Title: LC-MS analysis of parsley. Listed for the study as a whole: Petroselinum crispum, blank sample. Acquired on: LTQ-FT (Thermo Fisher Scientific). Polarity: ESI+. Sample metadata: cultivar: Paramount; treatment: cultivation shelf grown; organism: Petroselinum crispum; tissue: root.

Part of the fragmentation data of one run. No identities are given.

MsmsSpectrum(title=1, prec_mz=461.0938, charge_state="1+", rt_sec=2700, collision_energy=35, ms2=[(162.8531, 50), (184.9696, 31), (186.9837, 34), (212.9974, 627), (230.9707, 237), (235.2115, 83), (293.0850, 41), (295.1288, 46), (299.1692, 35), (321.1473, 56), (339.0357, 141), (373.8277, 43), (375.2259, 68), (414.9976, 60), (417.2299, 356), (418.0479, 42), (425.0073, 74), (442.4688, 131), (443.2059, 999), (451.3874, 66)])

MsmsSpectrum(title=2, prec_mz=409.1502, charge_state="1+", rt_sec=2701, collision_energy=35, ms2=[(247.1450, 999)])

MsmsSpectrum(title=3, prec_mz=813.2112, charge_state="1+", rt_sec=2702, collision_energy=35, ms2=[(271.2605, 673), (460.2644, 80), (506.4368, 68), (519.2348, 999), (520.2086, 167), (539.0255, 46), (566.4576, 52), (604.0630, 65), (622.4590, 65), (651.2096, 939), (652.2260, 463), (680.6411, 99), (681.5562, 49), (753.2946, 62), (757.7462, 53), (767.3857, 46), (769.5102, 108), (770.3279, 84), (773.2026, 108), (795.7092, 151), (796.7643, 53), (804.1675, 75)])

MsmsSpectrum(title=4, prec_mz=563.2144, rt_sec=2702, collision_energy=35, ms2=[(201.0831, 130), (271.1789, 37), (355.0920, 999), (433.2632, 36), (483.0557, 35), (498.4116, 38), (516.9217, 59), (544.5779, 149), (545.4125, 141)])

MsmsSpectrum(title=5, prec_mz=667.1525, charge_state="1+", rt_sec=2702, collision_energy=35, ms2=[(287.0756, 999), (449.1782, 54), (491.2123, 45), (535.1569, 614), (581.2787, 61)])

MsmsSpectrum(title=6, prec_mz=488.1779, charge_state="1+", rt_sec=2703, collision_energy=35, ms2=[(222.8082, 41), (275.3423, 47), (289.0324, 117), (306.9950, 403), (309.1579, 191), (310.0860, 34), (325.7227, 63), (333.1060, 77), (355.3336, 313), (356.2227, 40), (364.0815, 51), (366.3636, 49), (414.4353, 38), (415.3322, 41), (422.1191, 40), (425.1891, 43), (444.1919, 36), (446.7098, 52), (451.3924, 47), (469.2884, 334), (470.2556, 999), (470.9597, 544)])

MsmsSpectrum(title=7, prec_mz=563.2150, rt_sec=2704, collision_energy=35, ms2=[(201.0209, 54), (271.2235, 32), (337.1315, 33), (355.2100, 999), (392.1946, 40), (400.2292, 56), (431.4341, 61), (479.6967, 50), (498.7939, 39), (517.1816, 114), (545.2397, 79)])

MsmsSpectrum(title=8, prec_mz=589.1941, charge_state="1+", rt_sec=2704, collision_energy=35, ms2=[(291.2059, 39), (311.1568, 349), (323.2800, 306), (325.2522, 47), (335.1461, 65), (340.7126, 72), (341.3626, 49), (377.2863, 63), (401.3470, 59), (417.2834, 42), (419.2502, 64), (427.2054, 45), (505.1120, 74), (522.7623, 61), (523.4047, 151), (524.5000, 99), (541.2523, 268), (548.4481, 92), (558.6204, 112), (559.2825, 999), (570.2694, 41), (571.1392, 57)])

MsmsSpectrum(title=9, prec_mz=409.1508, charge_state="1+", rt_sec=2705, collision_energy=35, ms2=[(247.0901, 999)])

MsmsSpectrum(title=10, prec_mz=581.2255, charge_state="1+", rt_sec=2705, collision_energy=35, ms2=[(255.1504, 116), (271.2155, 146), (272.1618, 94), (273.0768, 67), (287.1522, 735), (325.2308, 127), (337.2909, 122), (355.2557, 171), (373.0541, 319), (381.3765, 70), (449.0922, 460), (451.2821, 999), (452.2457, 136), (515.9219, 77), (535.6929, 69), (536.4423, 77), (537.4187, 67), (545.3176, 129), (546.1710, 65), (562.3250, 231), (563.2548, 666), (572.4210, 84)])

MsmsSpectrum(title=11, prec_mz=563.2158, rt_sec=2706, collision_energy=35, ms2=[(271.1559, 999), (355.3887, 453), (400.3336, 696), (425.0666, 302), (442.2832, 939), (516.9406, 632), (518.3797, 423), (532.1276, 454), (537.7571, 424), (545.5137, 425)])

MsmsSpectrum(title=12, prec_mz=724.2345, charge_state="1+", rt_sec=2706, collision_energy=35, ms2=[(211.0455, 450), (213.0220, 120), (230.9886, 222), (249.1026, 73), (253.0479, 34), (273.0961, 84), (301.2458, 89), (317.0996, 61), (319.2017, 265), (321.0486, 52), (339.1152, 215), (356.9970, 190), (405.2000, 126), (423.0274, 143), (425.1457, 147), (440.9982, 202), (443.1301, 455), (459.0681, 250), (461.0471, 999), (476.1558, 52), (478.9949, 803), (497.0123, 119)])

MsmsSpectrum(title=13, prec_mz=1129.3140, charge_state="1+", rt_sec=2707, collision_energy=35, ms2=[(995.8752, 999), (1043.5022, 832)])

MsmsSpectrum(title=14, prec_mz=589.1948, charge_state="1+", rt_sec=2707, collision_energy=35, ms2=[(308.1934, 70), (311.1783, 258), (322.2436, 207), (323.1891, 419), (325.1164, 51), (335.1995, 71), (341.2097, 67), (347.2581, 69), (377.2983, 42), (401.1566, 118), (435.3939, 98), (505.2613, 77), (523.1617, 193), (524.2629, 107), (524.8849, 71), (541.1967, 256), (548.4100, 176), (549.4306, 56), (552.0015, 39), (559.1336, 999), (571.2986, 75), (579.8569, 84)])

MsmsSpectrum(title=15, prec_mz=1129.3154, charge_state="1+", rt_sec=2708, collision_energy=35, ms2=[(1085.3873, 421), (1087.6997, 269), (1111.2810, 635), (1114.7188, 999)])

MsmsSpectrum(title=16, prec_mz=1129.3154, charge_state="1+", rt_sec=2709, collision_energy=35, ms2=[(564.7723, 502), (565.4136, 999), (770.3497, 541), (835.6794, 854), (1000.6385, 501), (1083.0327, 384), (1093.5928, 464)])

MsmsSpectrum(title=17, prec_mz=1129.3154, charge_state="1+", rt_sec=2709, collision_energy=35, ms2=[(950.3961, 839), (999.3551, 955), (1115.6101, 999)])

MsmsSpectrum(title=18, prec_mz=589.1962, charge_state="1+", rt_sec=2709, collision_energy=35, ms2=[(291.1624, 43), (311.2313, 359), (316.9791, 57), (322.2393, 358), (323.1788, 430), (335.3683, 54), (341.1760, 41), (401.3959, 125), (413.6671, 126), (419.3531, 59), (435.2888, 113), (505.1390, 174), (515.3264, 51), (523.3244, 208), (524.3596, 301), (541.2109, 223), (548.3154, 184), (549.5821, 49), (551.4101, 76), (559.2523, 999), (570.9354, 118), (579.8446, 128)])

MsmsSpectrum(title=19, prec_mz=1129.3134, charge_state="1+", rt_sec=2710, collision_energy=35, ms2=[(835.4700, 999)])

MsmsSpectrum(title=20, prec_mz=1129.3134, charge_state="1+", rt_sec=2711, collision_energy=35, ms2=[(565.3206, 999), (567.3142, 999), (788.5576, 920), (801.2639, 842), (834.5820, 921), (1029.0889, 849), (1086.0227, 921)])

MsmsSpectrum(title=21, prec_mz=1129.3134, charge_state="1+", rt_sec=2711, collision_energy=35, ms2=[(755.5560, 233), (996.6277, 420), (1059.5795, 341), (1112.5372, 999)])

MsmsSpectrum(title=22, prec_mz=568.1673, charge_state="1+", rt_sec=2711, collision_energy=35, ms2=[(271.1423, 789), (272.1346, 999), (273.1017, 706), (274.1578, 475), (404.2336, 53), (405.1682, 51), (406.2737, 49), (433.0849, 96), (434.1494, 297), (435.1608, 420), (436.0930, 769)])

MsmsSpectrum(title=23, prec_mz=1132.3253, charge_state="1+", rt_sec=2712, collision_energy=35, ms2=[(570.5976, 214), (807.5255, 392), (832.0287, 213), (849.4642, 999), (1045.5219, 450)])

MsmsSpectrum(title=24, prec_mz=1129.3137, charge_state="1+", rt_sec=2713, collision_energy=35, ms2=[(612.9110, 999), (723.2537, 683), (1070.2606, 917)])

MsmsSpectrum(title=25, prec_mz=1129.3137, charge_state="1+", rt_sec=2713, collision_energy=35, ms2=[(335.0647, 999), (520.4576, 705), (967.6041, 999), (1112.6221, 779)])

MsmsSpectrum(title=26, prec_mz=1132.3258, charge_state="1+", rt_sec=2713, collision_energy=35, ms2=[(553.3684, 742), (849.3586, 913), (1104.6160, 999)])

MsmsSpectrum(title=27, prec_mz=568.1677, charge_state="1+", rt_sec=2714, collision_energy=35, ms2=[(271.0728, 871), (272.0529, 999), (273.1021, 765), (274.2047, 281), (405.2678, 105), (406.4124, 33), (433.2424, 131), (434.1543, 304), (435.0861, 853), (436.1943, 592)])

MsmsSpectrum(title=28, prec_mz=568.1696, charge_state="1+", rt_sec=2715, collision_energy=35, ms2=[(271.0630, 885), (272.0816, 999), (273.0983, 920), (274.2025, 280), (404.1597, 51), (405.2641, 108), (406.2260, 40), (433.1437, 183), (434.2445, 357), (435.1255, 833), (436.2000, 475)])

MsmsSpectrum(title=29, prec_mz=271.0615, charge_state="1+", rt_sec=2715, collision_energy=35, ms2=[(119.0011, 34), (120.8519, 34), (145.0212, 66), (152.9418, 374), (163.0599, 22), (203.0693, 81), (225.1554, 118), (229.0086, 148), (230.0439, 11), (243.1658, 36), (271.0631, 999)])

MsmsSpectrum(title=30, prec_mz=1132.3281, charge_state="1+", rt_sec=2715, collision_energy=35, ms2=[(905.2615, 999)])

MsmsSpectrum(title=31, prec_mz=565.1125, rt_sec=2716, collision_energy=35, ms2=[(271.1199, 999), (403.2416, 31), (433.1014, 437)])

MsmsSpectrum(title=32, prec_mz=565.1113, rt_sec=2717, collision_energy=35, ms2=[(271.0892, 999), (433.1168, 431)])

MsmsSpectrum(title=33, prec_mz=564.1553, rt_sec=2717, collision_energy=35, ms2=[(528.2469, 999)])

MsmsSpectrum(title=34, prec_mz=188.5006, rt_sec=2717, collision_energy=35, ms2=[(110.9633, 254), (126.0064, 254), (129.0482, 621), (130.8694, 205), (132.1921, 254), (142.0042, 548), (145.9316, 970), (147.2520, 272), (159.3031, 739), (160.8424, 189), (169.9861, 999), (171.1077, 572)])

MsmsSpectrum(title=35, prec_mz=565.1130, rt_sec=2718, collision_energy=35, ms2=[(271.1125, 999), (403.2070, 34), (433.1058, 455)])

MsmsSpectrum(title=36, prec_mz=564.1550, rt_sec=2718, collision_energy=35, ms2=[(313.5465, 999)])

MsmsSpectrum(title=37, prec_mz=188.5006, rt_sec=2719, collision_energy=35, ms2=[(60.0044, 49), (97.8898, 62), (108.8425, 89), (110.5533, 57), (116.9512, 67), (125.8963, 81), (128.1069, 102), (128.7858, 35), (132.0399, 44), (140.0360, 124), (141.9716, 340), (144.1273, 107), (146.0935, 644), (147.0113, 101), (158.9615, 53), (160.0965, 128), (161.0949, 143), (170.0240, 999), (171.1375, 186), (174.0046, 58)])

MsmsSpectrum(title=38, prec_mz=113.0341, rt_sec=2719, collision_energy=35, ms2=[(70.9384, 568), (92.3093, 999), (95.0355, 617), (95.9941, 322)])

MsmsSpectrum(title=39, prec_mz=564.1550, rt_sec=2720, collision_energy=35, ms2=[(297.3876, 919), (432.3137, 999)])

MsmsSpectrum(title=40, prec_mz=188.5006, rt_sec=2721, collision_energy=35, ms2=[(78.0451, 59), (109.8873, 82), (130.9266, 54), (141.9661, 373), (142.8615, 59), (143.7583, 126), (145.9782, 999), (146.9909, 82), (151.9673, 76), (155.7728, 70), (159.0202, 87), (160.8545, 93), (167.5063, 185), (170.0411, 985), (171.0946, 407)])

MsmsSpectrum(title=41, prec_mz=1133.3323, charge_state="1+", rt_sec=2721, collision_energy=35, ms2=[(553.4447, 610), (580.5515, 564), (876.4146, 527), (978.0325, 475), (1074.0883, 999), (1087.8430, 520)])

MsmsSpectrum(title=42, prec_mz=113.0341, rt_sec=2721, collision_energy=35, ms2=[(70.6462, 644), (94.9485, 999), (95.8204, 212)])

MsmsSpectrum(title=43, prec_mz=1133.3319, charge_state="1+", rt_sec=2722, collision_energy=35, ms2=[(357.4420, 465), (539.7073, 999), (850.1624, 590), (863.4447, 357), (971.6951, 519), (1101.6123, 411), (1103.7065, 410)])

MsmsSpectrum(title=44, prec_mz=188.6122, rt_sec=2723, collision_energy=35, ms2=[(94.7731, 89), (106.9150, 82), (110.9476, 98), (129.0297, 173), (141.9717, 352), (143.0049, 140), (146.0703, 591), (146.8123, 194), (170.0643, 999), (171.0531, 344)])

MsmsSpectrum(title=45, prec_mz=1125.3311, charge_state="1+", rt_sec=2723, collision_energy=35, ms2=[(1125.2350, 999)])

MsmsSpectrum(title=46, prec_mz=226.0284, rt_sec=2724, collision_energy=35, ms2=[(164.9952, 516), (170.1724, 340), (197.0195, 412), (208.2602, 999)])

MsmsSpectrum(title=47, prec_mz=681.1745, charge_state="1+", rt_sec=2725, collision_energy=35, ms2=[(271.0569, 999), (433.2324, 48), (475.1437, 35), (519.1785, 501), (595.1744, 90), (663.1359, 35)])

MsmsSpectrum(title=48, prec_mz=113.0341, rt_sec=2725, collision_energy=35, ms2=[(82.9755, 393), (91.9151, 167), (94.9655, 999), (95.8814, 424)])

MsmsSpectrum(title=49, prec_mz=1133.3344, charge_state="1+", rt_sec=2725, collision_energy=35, ms2=[(704.0375, 712), (977.8717, 371), (1065.8967, 999)])

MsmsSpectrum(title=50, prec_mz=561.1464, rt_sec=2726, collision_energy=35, ms2=[(353.9971, 742), (457.2730, 999), (496.0955, 551), (500.1696, 612)])

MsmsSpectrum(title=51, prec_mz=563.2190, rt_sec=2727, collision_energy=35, ms2=[(274.1608, 999), (294.4646, 993), (296.3484, 997)])

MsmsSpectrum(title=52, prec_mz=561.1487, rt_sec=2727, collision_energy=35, ms2=[(235.2573, 381), (311.3256, 354), (384.9683, 249), (428.3226, 354), (431.5212, 250), (457.2700, 456), (495.7210, 274), (496.6981, 999), (543.3687, 275), (544.3282, 459)])

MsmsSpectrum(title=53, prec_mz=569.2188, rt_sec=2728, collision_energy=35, ms2=[(271.1267, 613), (272.0895, 978), (273.0765, 999), (274.1340, 576), (275.1982, 160), (405.2495, 38), (406.1841, 96), (407.4393, 32), (433.4327, 53), (434.2580, 213), (435.3044, 499), (436.1617, 681), (437.1357, 352), (550.7753, 45), (551.3923, 63)])

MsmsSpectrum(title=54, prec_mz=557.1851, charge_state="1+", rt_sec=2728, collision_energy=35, ms2=[(247.0301, 553), (413.3085, 378), (440.8538, 341), (457.7591, 377), (482.3260, 516), (486.3514, 520), (515.5048, 341), (539.0478, 999)])

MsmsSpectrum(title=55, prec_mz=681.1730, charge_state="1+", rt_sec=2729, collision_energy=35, ms2=[(271.0952, 999), (433.0628, 53), (475.1067, 41), (519.1910, 482), (595.1890, 92)])

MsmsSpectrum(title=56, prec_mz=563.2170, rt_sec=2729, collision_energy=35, ms2=[(379.2255, 819), (386.4723, 940), (418.3537, 819), (443.2059, 999), (516.8445, 638), (530.9269, 517)])

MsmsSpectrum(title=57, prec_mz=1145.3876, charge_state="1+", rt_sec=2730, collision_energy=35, ms2=[(926.6566, 794), (968.3107, 792), (973.3402, 518), (1075.4613, 999)])

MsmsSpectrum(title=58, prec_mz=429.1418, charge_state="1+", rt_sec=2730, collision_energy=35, ms2=[(172.9678, 536), (205.0769, 464), (228.2283, 738), (247.2702, 206), (289.0867, 312), (290.1545, 306), (298.0777, 206), (300.1332, 206), (310.3011, 206), (326.1481, 235), (346.7545, 192), (355.2446, 455), (356.1754, 249), (367.2295, 778), (368.2962, 445), (370.3884, 263), (384.4445, 235), (392.1941, 626), (393.1989, 298), (411.4656, 341), (419.7618, 999), (420.3631, 599)])

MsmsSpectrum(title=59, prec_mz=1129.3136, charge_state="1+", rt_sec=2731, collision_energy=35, ms2=[(912.6860, 999), (1070.1606, 697), (1075.3938, 938), (1111.4821, 842)])

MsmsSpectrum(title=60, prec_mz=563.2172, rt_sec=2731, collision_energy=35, ms2=[(260.3203, 926), (267.1740, 630), (474.4656, 912), (476.1420, 999), (544.6863, 851)])

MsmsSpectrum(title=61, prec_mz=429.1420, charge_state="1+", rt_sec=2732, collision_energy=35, ms2=[(145.0757, 86), (173.0254, 333), (205.0670, 297), (228.2283, 195), (235.2681, 70), (247.1193, 255), (267.1906, 87), (270.1089, 80), (289.1178, 112), (291.1539, 223), (303.3011, 77), (308.1124, 372), (309.1132, 111), (338.8589, 68), (354.6533, 92), (363.7643, 69), (368.3016, 101), (385.1500, 399), (392.9638, 500), (406.8024, 140), (410.2230, 999), (411.1620, 877)])

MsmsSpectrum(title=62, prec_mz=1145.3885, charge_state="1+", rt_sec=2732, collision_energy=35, ms2=[(1027.3652, 457), (1114.4128, 631), (1126.4849, 999)])

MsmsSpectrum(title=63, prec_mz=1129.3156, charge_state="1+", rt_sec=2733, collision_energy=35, ms2=[(563.8000, 709), (782.1788, 654), (1060.5620, 999)])
